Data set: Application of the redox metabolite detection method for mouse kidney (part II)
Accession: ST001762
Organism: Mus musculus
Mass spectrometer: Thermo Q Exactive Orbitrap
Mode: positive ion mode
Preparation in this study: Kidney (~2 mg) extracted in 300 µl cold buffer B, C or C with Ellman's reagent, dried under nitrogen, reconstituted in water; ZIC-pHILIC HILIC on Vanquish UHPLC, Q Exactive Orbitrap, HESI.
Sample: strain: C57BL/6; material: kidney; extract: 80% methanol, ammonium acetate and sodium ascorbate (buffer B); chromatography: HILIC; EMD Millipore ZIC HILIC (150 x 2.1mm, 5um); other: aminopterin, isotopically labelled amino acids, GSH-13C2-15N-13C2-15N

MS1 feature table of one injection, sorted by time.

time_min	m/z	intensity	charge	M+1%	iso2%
3.53	256.175	5.3e4	-	-	-
3.53	378.069	5.1e4	-	-	-
3.53	242.066	4.8e4	-	-	-
3.56	325.129	3.1e5	-	-	-
3.56	151.060	3.0e5	-	-	-
3.56	133.050	2.5e5	-	-	-
3.56	277.016	2.5e5	-	-	-
3.56	178.123	2.2e5	-	-	-
3.56	271.064	1.7e5	-	-	-
3.56	457.134	1.4e5	-	-	-
3.56	319.139	1.3e5	-	-	-
3.56	193.087	9.8e4	-	-	-
3.56	177.057	9.0e4	-	-	-
3.56	125.096	8.3e4	-	-	-
3.56	185.082	7.6e4	-	-	-
3.56	255.034	7.5e4	-	-	-
3.56	166.107	7.3e4	-	-	-
3.56	229.199	6.7e4	-	-	-
3.56	292.990	5.2e4	-	-	-
3.56	72.081	4.9e4	-	-	-
3.58	353.160	5.6e5	-	-	-
3.58	173.042	2.5e5	-	-	-
3.58	458.130	2.2e5	-	-	-
3.58	203.066	2.0e5	-	-	-
3.58	430.099	1.3e5	-	-	-
3.58	309.099	1.1e5	-	-	-
3.58	137.071	4.8e4	-	-	-
3.58	432.238	4.5e4	-	-	-
3.61	194.083	4.4e5	-	-	-
3.61	413.138	4.3e5	1	19	-
3.61	343.131	4.3e5	1	13	-
3.61	299.095	3.8e5	-	-	-
3.61	185.089	2.0e5	-	-	-
3.61	248.124	1.9e5	-	-	-
3.61	342.134	1.2e5	-	-	-
3.61	119.034	9.5e4	-	-	-
3.61	382.188	9.1e4	-	-	-
3.61	276.019	6.4e4	-	-	-
3.61	189.007	6.3e4	-	-	-
3.61	174.076	5.9e4	-	-	-
3.61	221.154	5.6e4	-	-	-
3.63	208.082	3.5e5	-	-	-
3.63	246.961	1.3e5	-	-	-
3.63	186.089	9.2e4	-	-	-
3.63	238.063	5.8e4	-	-	-
3.63	351.170	5.4e4	-	-	-
3.63	261.121	5.3e4	-	-	-
3.66	188.055	5.4e5	-	-	-
3.66	149.071	1.6e5	-	-	-
3.66	306.112	8.9e4	-	-	-
3.66	253.139	8.5e4	-	-	-
3.66	204.033	6.7e4	-	-	-
3.66	924.801	4.2e4	-	-	-
3.68	167.082	4.4e5	1	15	-
3.68	231.134	3.4e5	-	-	-
3.68	222.080	1.3e5	-	-	-
3.68	286.103	8.2e4	-	-	-
3.68	142.123	5.2e4	-	-	-
3.71	297.144	4.8e5	1	21	-
3.71	230.987	4.6e5	-	-	-
3.71	169.061	2.5e5	-	-	-
3.71	160.133	1.8e5	-	-	-
3.71	928.832	1.7e5	-	-	-
3.71	222.097	1.2e5	-	-	-
3.71	265.122	8.1e4	-	-	-
3.71	388.233	6.7e4	-	-	-
3.71	332.207	5.9e4	-	-	-
3.71	382.207	5.6e4	-	-	-
3.71	794.723	5.3e4	-	-	-
3.71	123.117	5.1e4	-	-	-
3.71	177.091	4.7e4	-	-	-
3.75	187.071	1.5e5	-	-	-
3.78	377.146	2.7e5	-	-	-
3.78	142.086	1.7e5	-	-	-
3.78	255.134	6.4e4	-	-	-
3.78	232.118	6.1e4	-	-	-
3.78	233.174	5.8e4	-	-	-
3.78	134.060	5.6e4	-	-	-
3.78	217.064	5.1e4	-	-	-
3.80	240.102	3.9e5	-	-	-
3.80	95.060	1.3e5	-	-	-
3.80	234.159	1.3e5	-	-	-
3.80	879.820	1.2e5	-	-	-
3.80	127.087	1.1e5	-	-	-
3.80	730.167	1.0e5	-	-	-
3.80	269.161	8.6e4	-	-	-
3.80	306.202	8.3e4	-	-	-
3.80	198.113	5.9e4	-	-	-
3.80	118.050	4.8e4	-	-	-
3.83	221.003	7.5e4	-	-	-
3.83	412.109	6.5e4	-	-	-
3.83	268.191	6.1e4	-	-	-
3.83	576.411	5.7e4	-	-	-
3.83	191.111	5.2e4	-	-	-
3.83	169.170	5.0e4	-	-	-
3.83	170.118	4.4e4	-	-	-
3.85	150.076	2.1e5	-	-	-
3.85	128.071	1.4e5	-	-	-
3.85	274.140	7.3e4	-	-	-
3.85	303.082	6.2e4	-	-	-
3.85	272.070	5.8e4	-	-	-
3.85	488.359	5.7e4	-	-	-
3.85	156.138	5.6e4	-	-	-
3.85	765.526	5.6e4	-	-	-
3.85	415.211	5.2e4	-	-	-
3.85	98.984	5.2e4	-	-	-
3.88	876.801	5.3e5	-	-	-
3.88	904.831	3.1e5	-	-	-
3.88	261.144	2.3e5	-	-	-
3.88	440.140	8.7e4	-	-	-
3.88	241.105	8.0e4	-	-	-
3.88	236.113	7.7e4	-	-	-
3.88	283.103	7.7e4	-	-	-
3.88	192.168	7.6e4	-	-	-
3.88	312.130	6.4e4	-	-	-
3.88	421.322	6.1e4	-	-	-
3.88	310.165	5.7e4	-	-	-
3.88	226.159	4.1e4	-	-	-
3.90	118.123	2.6e5	-	-	-
3.90	191.038	1.0e5	-	-	-
3.90	824.768	8.0e4	-	-	-
3.90	166.097	8.0e4	-	-	-
3.90	322.295	8.0e4	-	-	-
3.90	170.081	6.8e4	-	-	-
3.90	532.385	6.8e4	-	-	-
3.90	350.326	6.6e4	-	-	-
3.90	241.093	5.6e4	-	-	-
3.90	90.091	4.5e4	-	-	-
3.93	930.848	1.8e5	-	-	-
3.93	115.095	4.9e4	-	-	-
3.95	212.102	3.2e5	-	-	-
3.95	850.785	3.0e5	-	-	-
3.95	361.366	1.1e5	-	-	-
3.95	127.050	8.8e4	-	-	-
3.95	213.160	7.4e4	-	-	-
3.95	232.170	6.4e4	-	-	-
3.95	217.191	5.8e4	-	-	-
3.95	252.123	4.6e4	-	-	-
3.98	243.097	9.2e4	-	-	-
3.98	354.285	8.1e4	-	-	-
3.98	308.280	6.1e4	-	-	-
3.98	162.022	4.4e4	-	-	-
4.00	214.091	1.3e5	-	-	-
4.00	158.081	1.2e5	-	-	-
4.00	253.093	9.5e4	-	-	-
4.00	400.968	6.5e4	-	-	-
4.00	290.949	6.2e4	-	-	-
4.00	417.041	5.8e4	-	-	-
4.03	274.975	2.0e5	-	-	-
4.03	113.035	1.4e5	-	-	-
4.03	245.113	1.2e5	-	-	-
4.03	361.005	9.3e4	-	-	-
4.03	234.134	8.8e4	-	-	-
4.03	244.191	7.1e4	-	-	-
4.03	437.346	7.1e4	-	-	-
4.03	799.669	6.2e4	-	-	-
4.03	180.159	6.2e4	-	-	-
4.03	796.737	5.4e4	-	-	-
4.05	148.982	3.4e5	-	-	-
4.05	194.052	2.6e5	-	-	-
4.05	219.134	2.1e5	-	-	-
4.05	191.041	2.1e5	-	-	-
4.05	191.058	1.4e5	-	-	-
4.05	192.048	1.3e5	-	-	-
4.05	929.836	1.2e5	-	-	-
4.05	160.097	9.1e4	-	-	-
4.05	227.102	8.5e4	-	-	-
4.05	492.405	8.5e4	-	-	-
4.05	191.060	6.0e4	-	-	-
4.05	149.060	5.9e4	-	-	-
4.05	815.575	5.5e4	-	-	-
4.08	391.284	3.6e5	-	-	-
4.08	849.774	2.4e5	-	-	-
4.08	353.121	2.1e5	-	-	-
4.08	479.192	1.5e5	-	-	-
4.08	192.045	1.1e5	-	-	-
4.08	229.004	1.0e5	-	-	-
4.08	248.076	9.7e4	-	-	-
4.08	177.091	7.0e4	-	-	-
4.08	84.509	4.1e4	-	-	-
4.10	189.123	3.8e5	-	-	-
4.10	174.022	3.0e5	-	-	-
4.10	213.030	2.8e5	-	-	-
4.10	235.012	1.8e5	-	-	-
4.10	294.100	1.7e5	-	-	-
4.10	371.081	1.3e5	-	-	-
4.10	906.843	1.0e5	-	-	-
4.10	134.022	8.8e4	-	-	-
4.10	199.108	8.6e4	-	-	-
4.10	164.956	8.3e4	-	-	-
4.10	117.102	8.1e4	-	-	-
4.10	90.017	7.5e4	-	-	-
4.10	132.066	7.2e4	-	-	-
4.10	236.106	6.4e4	-	-	-
4.10	343.064	6.1e4	-	-	-
4.10	73.028	6.0e4	-	-	-
4.10	476.395	5.6e4	-	-	-
4.10	338.108	5.5e4	-	-	-
4.10	769.593	5.4e4	-	-	-
4.10	109.101	4.3e4	-	-	-
4.13	262.176	2.6e5	-	-	-
4.13	260.160	2.3e5	-	-	-
4.13	185.165	1.0e5	-	-	-
4.13	180.102	7.1e4	-	-	-
4.13	278.269	6.6e4	-	-	-
4.13	340.268	5.7e4	-	-	-
4.13	444.332	4.9e4	-	-	-
4.13	424.363	4.6e4	-	-	-
4.15	268.119	4.2e5	-	-	-
4.15	268.220	1.1e5	-	-	-
4.15	252.997	5.8e4	-	-	-
4.18	268.123	1.8e5	-	-	-
4.18	135.026	9.5e4	-	-	-
4.18	197.154	7.2e4	-	-	-
4.18	830.568	5.9e4	-	-	-
4.18	296.135	5.3e4	-	-	-
4.18	790.574	4.9e4	-	-	-
4.20	273.144	1.3e5	-	-	-
4.20	208.082	9.2e4	-	-	-
4.20	346.222	7.1e4	-	-	-
4.20	98.984	5.5e4	-	-	-
4.22	488.395	3.1e5	-	-	-
4.22	276.180	2.8e5	-	-	-
4.22	220.114	2.5e5	-	-	-
4.22	138.034	2.3e5	-	-	-
4.22	251.077	1.0e5	-	-	-
4.22	312.167	9.2e4	-	-	-
4.22	245.027	8.7e4	-	-	-
4.22	222.023	8.4e4	-	-	-
4.22	764.559	7.9e4	-	-	-
4.22	833.587	7.2e4	-	-	-
4.22	151.012	6.6e4	-	-	-
4.22	932.859	6.5e4	-	-	-
4.22	118.086	6.4e4	-	-	-
4.22	173.154	6.2e4	-	-	-
4.22	276.126	6.0e4	-	-	-
4.22	308.279	4.7e4	-	-	-
4.22	792.555	4.6e4	-	-	-
4.25	171.076	4.4e5	-	-	-
4.25	877.805	3.0e5	1	88	-
4.25	202.107	2.7e5	-	-	-
4.25	240.071	2.4e5	-	-	-
4.25	160.133	1.7e5	-	-	-
4.25	258.073	1.5e5	-	-	-
4.25	252.107	1.2e5	-	-	-
4.25	246.114	1.0e5	-	-	-
4.25	121.966	9.3e4	-	-	-
4.25	318.202	8.9e4	-	-	-
4.25	366.140	7.8e4	-	-	-
4.25	115.075	6.7e4	-	-	-
4.25	758.222	5.0e4	-	-	-
4.27	157.097	3.0e5	-	-	-
4.27	192.032	1.9e5	-	-	-
4.27	204.087	1.1e5	-	-	-
4.27	184.097	1.1e5	-	-	-
4.27	260.020	9.4e4	-	-	-
4.27	221.031	8.7e4	-	-	-
4.27	282.982	6.9e4	-	-	-
4.27	357.283	6.3e4	-	-	-
4.27	465.377	6.2e4	-	-	-
4.30	267.008	2.6e5	-	-	-
4.30	851.789	2.0e5	-	-	-
4.30	265.175	1.5e5	-	-	-
4.30	392.288	1.1e5	-	-	-
4.30	823.758	8.4e4	-	-	-
4.30	327.078	6.5e4	-	-	-
4.30	880.823	6.1e4	-	-	-
4.30	142.123	5.7e4	-	-	-
4.32	161.056	2.9e5	-	-	-
4.32	203.052	1.5e5	-	-	-
4.32	243.103	1.3e5	-	-	-
4.32	220.129	1.1e5	-	-	-
4.32	211.169	5.6e4	-	-	-
4.32	188.129	5.5e4	-	-	-
4.35	340.394	1.3e5	-	-	-
4.35	250.086	6.1e4	-	-	-
4.35	198.113	6.1e4	-	-	-
4.35	381.188	5.0e4	-	-	-
4.37	369.149	1.4e5	-	-	-
4.37	258.109	7.4e4	-	-	-
4.37	488.359	5.8e4	-	-	-
4.37	206.067	5.0e4	-	-	-
4.40	157.170	3.3e5	-	-	-
4.40	905.836	1.9e5	-	-	-
4.40	177.106	1.5e5	-	-	-
4.40	120.066	9.9e4	-	-	-
4.40	271.092	9.4e4	-	-	-
4.40	324.091	7.3e4	-	-	-
4.40	355.172	7.0e4	-	-	-
4.40	417.041	6.2e4	-	-	-
4.40	721.593	5.9e4	-	-	-
4.40	301.025	5.8e4	-	-	-
4.40	127.050	5.6e4	-	-	-
4.40	415.212	5.0e4	-	-	-
4.40	343.064	4.8e4	-	-	-
4.42	139.050	4.9e5	-	-	-
4.42	238.038	2.9e5	-	-	-
4.42	215.103	2.8e5	-	-	-
4.42	931.852	1.2e5	-	-	-
4.42	81.618	4.4e4	-	-	-
4.42	757.555	4.4e4	-	-	-
4.45	259.201	1.1e5	-	-	-
4.45	733.557	6.3e4	-	-	-
4.45	168.123	6.2e4	-	-	-
4.45	224.186	4.9e4	-	-	-
4.45	171.040	4.8e4	-	-	-
4.45	360.213	4.6e4	-	-	-
4.45	444.332	4.5e4	-	-	-
4.45	226.159	4.0e4	-	-	-
4.47	308.127	1.1e5	-	-	-
4.47	240.142	1.0e5	-	-	-
4.47	336.311	5.3e4	-	-	-
4.50	176.092	5.6e5	1	9	-
4.50	240.134	7.3e4	-	-	-
4.52	277.049	4.5e5	-	-	-
4.52	203.103	2.2e5	-	-	-
4.52	130.050	6.8e4	-	-	-
4.52	234.185	6.7e4	-	-	-
4.52	132.011	5.9e4	-	-	-
4.52	127.112	4.5e4	-	-	-
4.55	297.181	3.2e5	1	17	-
4.55	137.059	2.7e5	-	-	-
4.55	191.066	1.1e5	-	-	-
4.55	212.164	5.4e4	-	-	-
4.55	246.145	5.2e4	-	-	-
4.55	178.986	4.8e4	-	-	-
4.55	219.043	4.1e4	-	-	-
4.57	199.071	3.5e5	-	-	-
4.57	285.051	2.7e5	-	-	-
4.57	178.053	9.9e4	-	-	-
4.57	119.035	8.7e4	-	-	-
4.57	136.067	7.7e4	-	-	-
4.57	217.191	6.2e4	-	-	-
4.57	158.045	5.8e4	-	-	-
4.57	126.019	5.5e4	-	-	-
4.57	238.180	5.0e4	-	-	-
4.57	89.107	4.7e4	-	-	-
4.57	522.356	4.7e4	-	-	-
4.57	163.112	3.8e4	-	-	-
4.60	182.030	1.1e5	-	-	-
4.60	210.134	5.6e4	-	-	-
4.60	307.033	5.2e4	-	-	-
4.60	343.064	4.6e4	-	-	-
4.60	268.191	4.5e4	-	-	-
4.62	192.087	2.3e5	-	-	-
4.62	295.059	1.5e5	-	-	-
4.62	186.076	1.3e5	-	-	-
4.62	215.139	5.5e4	-	-	-
4.62	139.018	5.3e4	-	-	-
4.62	237.169	4.8e4	-	-	-
4.62	170.165	4.8e4	-	-	-
4.62	164.038	4.6e4	-	-	-
4.65	311.164	2.4e5	-	-	-
4.65	251.185	1.6e5	-	-	-
4.65	146.081	1.1e5	-	-	-
4.65	190.033	1.0e5	-	-	-
4.65	239.064	8.8e4	-	-	-
4.65	260.149	8.1e4	-	-	-
4.65	138.055	6.5e4	-	-	-
4.65	244.191	5.6e4	-	-	-
4.65	286.213	4.0e4	-	-	-
4.67	418.107	1.4e5	-	-	-
4.67	142.032	6.7e4	-	-	-
4.67	141.139	5.1e4	-	-	-
4.67	139.075	4.9e4	-	-	-
4.70	438.093	9.3e4	-	-	-
4.70	250.111	6.1e4	-	-	-
4.70	182.190	5.7e4	-	-	-
4.70	239.128	5.2e4	-	-	-
4.72	416.111	4.6e5	-	-	-
4.72	166.073	4.0e5	-	-	-
4.72	285.156	2.0e5	-	-	-
4.72	156.066	6.5e4	-	-	-
4.72	112.051	5.5e4	-	-	-
4.72	192.102	5.4e4	-	-	-
4.72	313.176	4.7e4	-	-	-
4.72	344.207	4.0e4	-	-	-
4.75	136.048	1.7e5	-	-	-
4.75	306.300	5.0e4	-	-	-
4.77	227.125	2.5e5	-	-	-
4.77	115.063	1.2e5	-	-	-
4.77	339.141	9.2e4	-	-	-
4.77	155.045	8.5e4	-	-	-
4.77	261.121	7.7e4	-	-	-
4.77	245.149	7.2e4	-	-	-
4.77	185.154	4.8e4	-	-	-
4.80	226.082	3.9e5	-	-	-
4.80	242.222	1.5e5	-	-	-
4.80	166.079	1.0e5	-	-	-
4.80	232.129	7.3e4	-	-	-
4.80	413.124	6.9e4	-	-	-
4.80	299.031	4.7e4	-	-	-
4.82	242.066	2.1e5	-	-	-
4.82	129.066	1.8e5	-	-	-
4.82	146.118	1.7e5	-	-	-
4.82	248.064	6.4e4	-	-	-
4.82	250.188	5.1e4	-	-	-
4.82	179.064	4.3e4	-	-	-
4.82	174.076	4.0e4	-	-	-
4.85	189.149	4.3e4	-	-	-
